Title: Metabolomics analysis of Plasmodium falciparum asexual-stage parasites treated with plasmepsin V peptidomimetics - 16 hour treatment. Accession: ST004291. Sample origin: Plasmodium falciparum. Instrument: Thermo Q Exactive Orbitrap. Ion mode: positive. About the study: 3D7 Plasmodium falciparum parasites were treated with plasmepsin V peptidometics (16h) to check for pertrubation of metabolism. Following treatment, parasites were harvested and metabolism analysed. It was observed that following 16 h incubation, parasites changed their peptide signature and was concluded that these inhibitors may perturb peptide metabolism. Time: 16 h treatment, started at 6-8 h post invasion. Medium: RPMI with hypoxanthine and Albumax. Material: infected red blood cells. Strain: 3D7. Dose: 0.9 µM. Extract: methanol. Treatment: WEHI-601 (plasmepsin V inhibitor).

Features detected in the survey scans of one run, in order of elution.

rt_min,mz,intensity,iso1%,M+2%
0.18,696.819,6.3e4,-,-
0.21,928.757,4.6e4,-,-
0.21,227.152,4.6e4,-,-
0.25,539.847,4.1e4,-,-
0.28,227.199,4.5e4,-,-
0.31,340.327,4.5e4,-,-
0.36,790.320,3.7e4,-,-
0.38,528.855,3.8e4,-,-
0.41,251.164,5.4e4,-,-
0.41,495.882,4.2e4,-,-
0.44,1200.717,4.5e4,-,-
0.44,128.943,4.1e4,-,-
0.49,239.089,4.4e4,-,-
0.60,435.854,4.4e4,-,-
0.62,453.409,4.8e4,-,-
0.62,622.356,4.0e4,-,-
0.63,1032.750,6.5e4,-,-
0.65,675.338,5.6e4,-,-
0.65,1242.699,4.0e4,-,-
0.68,844.772,4.6e4,-,-
0.70,864.783,5.1e4,-,-
0.71,843.801,3.8e4,-,-
0.73,495.882,3.9e4,-,-
0.75,466.844,5.8e4,-,-
0.75,340.337,4.4e4,-,-
0.75,340.203,3.8e4,-,-
0.76,581.836,4.8e4,-,-
0.80,506.873,6.1e4,-,-
0.84,1116.731,4.0e4,-,-
0.89,453.276,5.4e4,-,-
0.89,340.189,4.1e4,-,-
0.92,696.816,5.7e4,-,-
0.92,833.782,3.7e4,-,-
0.94,128.943,4.0e4,-,-
0.96,517.865,4.4e4,-,-
0.97,843.801,3.7e4,-,-
1.05,173.080,4.7e4,-,-
1.07,227.151,4.8e4,-,-
1.07,497.855,4.0e4,-,-
1.07,927.782,3.9e4,-,-
